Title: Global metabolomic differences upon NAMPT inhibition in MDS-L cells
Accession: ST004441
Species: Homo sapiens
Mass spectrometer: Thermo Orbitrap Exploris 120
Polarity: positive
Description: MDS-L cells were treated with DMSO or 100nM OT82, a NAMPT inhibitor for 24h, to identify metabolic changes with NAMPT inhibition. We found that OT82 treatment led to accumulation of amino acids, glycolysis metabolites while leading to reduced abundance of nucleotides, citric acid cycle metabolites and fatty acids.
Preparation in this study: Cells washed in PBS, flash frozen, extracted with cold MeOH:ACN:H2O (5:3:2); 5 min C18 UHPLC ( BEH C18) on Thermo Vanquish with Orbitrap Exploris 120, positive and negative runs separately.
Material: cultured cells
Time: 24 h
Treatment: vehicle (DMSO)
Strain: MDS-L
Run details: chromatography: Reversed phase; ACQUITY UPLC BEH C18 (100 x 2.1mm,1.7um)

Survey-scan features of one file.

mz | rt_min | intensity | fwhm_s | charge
137.038 | 3.81 | 5.4e5 | 4 | -
703.575 | 3.81 | 5.1e5 | 3 | 1
154.990 | 3.82 | 2.6e7 | 24 | -
110.522 | 3.82 | 9.5e6 | 23 | -
399.763 | 3.82 | 8.1e5 | 4 | 2
167.999 | 3.82 | 4.5e6 | 6 | 1
149.988 | 3.82 | 1.7e6 | 5 | -
105.016 | 3.82 | 8.6e5 | 5 | -
408.257 | 3.82 | 5.1e5 | 4 | -
126.972 | 3.83 | 3.3e6 | 7 | -
116.524 | 3.83 | 2.9e6 | 6 | -
150.996 | 3.83 | 5.6e5 | 6 | -
125.530 | 3.83 | 8.3e5 | 6 | -
147.031 | 3.88 | 5.5e5 | 7 | -
173.030 | 3.90 | 5.1e5 | 8 | -
115.964 | 3.94 | 1.1e6 | 1 | -
282.910 | 3.94 | 4.5e6 | 8 | -
283.910 | 3.94 | 5.4e5 | 8 | -
280.915 | 3.95 | 5.3e5 | 8 | -
68.993 | 3.95 | 1.9e6 | 4 | -
259.894 | 3.95 | 7.9e5 | 8 | -
99.513 | 3.96 | 5.4e6 | 2 | -
90.507 | 3.96 | 2.0e6 | 2 | -
241.884 | 3.96 | 1.6e6 | 7 | -
172.956 | 3.96 | 1.4e6 | 11 | -
156.991 | 3.97 | 1.0e6 | 10 | -
155.991 | 3.98 | 6.5e5 | 23 | -
68.993 | 3.99 | 2.2e6 | 2 | -
90.507 | 3.99 | 1.6e6 | 2 | -
99.011 | 4.00 | 1.0e6 | 8 | -
138.480 | 4.00 | 5.0e5 | 12 | -
88.509 | 4.01 | 3.9e6 | 22 | -
68.993 | 4.01 | 2.5e6 | 1 | -
105.520 | 4.01 | 6.7e5 | 5 | -
110.020 | 4.01 | 1.1e8 | 23 | 1
98.512 | 4.01 | 1.0e8 | 30 | -
89.507 | 4.01 | 6.5e7 | 27 | -
118.528 | 4.01 | 4.9e6 | 26 | -
90.009 | 4.01 | 3.9e6 | 23 | -
112.528 | 4.01 | 2.1e6 | 23 | -
90.507 | 4.01 | 1.5e6 | 2 | -
109.524 | 4.01 | 6.0e5 | 15 | -
97.515 | 4.01 | 6.3e6 | 25 | -
77.999 | 4.01 | 3.0e6 | 23 | -
99.012 | 4.01 | 2.4e6 | 9 | -
180.990 | 4.01 | 1.6e6 | 14 | 1
91.505 | 4.01 | 7.9e5 | 7 | -
172.006 | 4.01 | 5.7e5 | 21 | -
111.968 | 4.02 | 1.4e6 | 7 | -
155.994 | 4.02 | 1.1e6 | 22 | -
114.967 | 4.02 | 6.9e5 | 18 | -
234.957 | 4.02 | 5.7e5 | 17 | -
328.916 | 4.03 | 1.1e6 | 15 | -
305.900 | 4.03 | 5.3e5 | 17 | -
99.014 | 4.04 | 6.7e6 | 9 | -
99.512 | 4.04 | 4.9e6 | 7 | -
159.969 | 4.04 | 4.3e6 | 23 | -
90.007 | 4.04 | 1.2e6 | 20 | -
90.507 | 4.05 | 1.7e6 | 2 | -
126.972 | 4.05 | 1.5e6 | 11 | -
90.005 | 4.05 | 5.2e5 | 21 | -
113.964 | 4.05 | 2.6e7 | 28 | -
131.974 | 4.05 | 4.8e6 | 22 | -
287.889 | 4.05 | 1.9e6 | 18 | 1
139.963 | 4.05 | 8.2e5 | 19 | -
90.507 | 4.06 | 1.0e6 | 1 | -
99.014 | 4.07 | 6.4e6 | 2 | -
68.993 | 4.07 | 2.4e6 | 3 | -
146.980 | 4.07 | 1.3e6 | 7 | -
119.029 | 4.07 | 5.0e5 | 7 | -
115.964 | 4.08 | 1.0e6 | 19 | -
114.964 | 4.08 | 7.0e5 | 22 | -
105.520 | 4.09 | 6.5e5 | 2 | -
184.986 | 4.10 | 1.3e6 | 4 | -
90.507 | 4.10 | 1.3e6 | 4 | -
111.522 | 4.10 | 9.4e5 | 9 | -
68.993 | 4.11 | 2.1e6 | 4 | -
156.991 | 4.13 | 6.6e5 | 1 | -
90.507 | 4.14 | 1.2e6 | 4 | -
184.986 | 4.15 | 1.1e6 | 2 | -
81.521 | 4.15 | 9.5e5 | 2 | -
105.520 | 4.16 | 6.5e5 | 9 | -
184.985 | 4.17 | 1.0e6 | 1 | -
81.521 | 4.17 | 1.0e6 | 2 | -
276.897 | 4.17 | 5.6e5 | 19 | -
171.993 | 4.19 | 2.0e6 | 22 | -
199.988 | 4.19 | 1.5e6 | 19 | -
68.993 | 4.19 | 1.8e6 | 8 | -
99.513 | 4.20 | 4.0e6 | 1 | -
90.507 | 4.20 | 1.0e6 | 4 | -
184.986 | 4.20 | 9.6e5 | 2 | -
90.507 | 4.21 | 9.8e5 | 1 | -
99.513 | 4.23 | 3.5e6 | 1 | -
184.986 | 4.24 | 8.6e5 | 2 | -
99.513 | 4.24 | 2.9e6 | 1 | -
81.521 | 4.28 | 1.0e6 | 13 | -
184.986 | 4.31 | 6.6e5 | 4 | -
90.507 | 4.32 | 8.4e5 | 6 | -
111.522 | 4.33 | 5.0e5 | 9 | -
99.014 | 4.35 | 3.0e6 | 4 | -
119.086 | 4.37 | 5.1e5 | 36 | -
68.993 | 4.42 | 7.7e5 | 2 | -
68.993 | 4.43 | 6.4e5 | 3 | -
90.507 | 4.43 | 5.2e5 | 1 | -
99.014 | 4.46 | 1.8e6 | 2 | -
90.507 | 4.46 | 6.4e5 | 6 | -
99.014 | 4.49 | 1.7e6 | 2 | -
99.014 | 4.51 | 1.5e6 | 16 | -
90.507 | 4.54 | 5.5e5 | 2 | -
